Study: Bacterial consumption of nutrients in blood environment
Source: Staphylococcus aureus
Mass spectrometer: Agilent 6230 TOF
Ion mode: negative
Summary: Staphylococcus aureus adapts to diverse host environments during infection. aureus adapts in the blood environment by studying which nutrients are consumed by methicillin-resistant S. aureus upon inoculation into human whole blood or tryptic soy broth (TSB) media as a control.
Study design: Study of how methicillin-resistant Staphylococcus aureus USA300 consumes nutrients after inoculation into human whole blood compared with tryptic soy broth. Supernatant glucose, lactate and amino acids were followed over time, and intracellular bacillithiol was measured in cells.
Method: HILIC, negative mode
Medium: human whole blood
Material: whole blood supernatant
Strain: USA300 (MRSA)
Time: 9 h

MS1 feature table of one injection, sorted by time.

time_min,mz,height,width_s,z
2.56,137.965,1.0e4,105,-
2.56,894.197,9.0e3,9,-
2.56,696.235,8.1e3,7,-
2.56,508.224,7.4e3,7,-
2.56,326.998,7.0e3,13,-
2.56,295.133,6.8e3,11,-
2.56,506.228,6.1e3,12,-
2.56,1012.143,6.0e3,5,-
2.56,536.234,6.0e3,9,-
2.57,480.307,3.2e4,9,1
2.57,576.268,3.1e4,11,1
2.57,495.183,2.7e4,31,1
2.57,500.275,1.7e4,9,-
2.57,667.257,1.1e4,5,-
2.57,1021.638,1.0e4,13,-
2.57,1038.001,8.1e3,15,-
2.57,772.225,7.8e3,10,-
2.57,391.872,6.6e3,68,-
2.57,559.209,6.5e3,8,-
2.59,225.059,2.8e4,9,-
2.59,785.516,2.6e4,55,1
2.59,488.133,1.4e4,49,-
2.59,242.048,9.3e3,10,-
2.59,278.015,9.2e3,14,-
2.59,635.056,8.1e3,96,-
2.59,492.235,7.3e3,23,-
2.59,296.034,6.9e3,4,-
2.59,490.138,6.2e3,25,-
2.59,161.009,6.2e3,4,-
2.61,478.290,2.5e4,10,1
2.61,657.855,1.9e4,10,-
2.61,497.189,1.0e4,43,-
2.61,309.162,7.6e3,11,-
2.61,486.154,6.3e3,31,-
2.62,439.918,2.9e4,16,-
2.62,1053.878,1.0e4,106,-
2.62,886.549,7.2e3,70,-
2.64,319.960,2.5e4,13,-
2.64,574.252,2.2e4,16,1
2.64,782.871,1.0e4,13,-
2.64,700.197,8.5e3,14,-
2.64,546.265,7.8e3,16,-
2.64,603.298,7.7e3,8,-
2.64,204.983,7.3e3,18,-
2.64,498.296,6.9e3,10,-
2.64,701.285,6.7e3,5,-
2.64,760.893,6.0e3,5,-
2.64,342.047,5.9e3,18,-
2.65,476.274,2.1e4,13,-
2.65,304.068,9.1e3,8,-
2.65,321.040,7.9e3,8,-
2.67,212.963,1.5e4,8,-
2.67,787.926,1.1e4,9,-
2.67,569.989,1.1e4,9,-
2.67,907.886,6.4e3,8,-
2.69,126.003,2.0e4,12,-
2.69,591.971,1.7e4,8,-
2.69,667.966,1.6e4,9,-
2.69,689.948,1.6e4,9,-
2.69,711.927,8.8e3,8,-
2.69,814.963,7.2e3,6,-
2.69,716.985,7.0e3,4,-
2.70,564.933,3.1e4,11,-
2.70,436.182,2.4e4,12,-
2.70,466.957,2.3e4,10,-
2.70,243.965,2.2e4,14,-
2.70,452.276,2.0e4,12,1
2.70,271.004,2.0e4,9,-
2.70,550.252,1.7e4,19,-
2.70,368.981,1.5e4,8,-
2.70,499.165,1.4e4,8,-
2.70,493.995,1.3e4,8,-
2.70,597.027,1.2e4,5,-
2.70,577.285,1.1e4,6,-
2.70,422.164,1.1e4,9,-
2.70,488.940,1.0e4,9,-
2.70,613.950,9.9e3,7,-
2.70,79.957,8.4e3,11,-
2.70,695.004,8.0e3,4,-
2.70,619.007,7.6e3,5,-
2.70,809.907,7.4e3,9,-
2.70,912.946,7.1e3,7,-
2.70,452.189,6.5e3,9,-
2.70,542.956,6.4e3,8,-
2.70,254.034,6.0e3,28,-
2.72,341.942,2.7e4,16,-
2.72,450.197,2.0e4,12,-
2.72,684.892,1.5e4,13,-
2.72,542.155,8.2e3,14,-
2.72,390.953,6.9e3,5,-
2.72,363.927,6.5e3,9,-
2.74,586.914,1.4e4,12,-
2.74,464.212,8.2e3,11,-
2.74,624.197,7.5e3,9,-
2.75,648.264,1.3e4,9,1
2.75,466.128,1.1e4,14,-
2.75,482.166,9.2e3,5,-
2.75,235.990,9.0e3,22,-
2.75,363.933,6.8e3,6,-
2.75,551.251,6.6e3,22,-
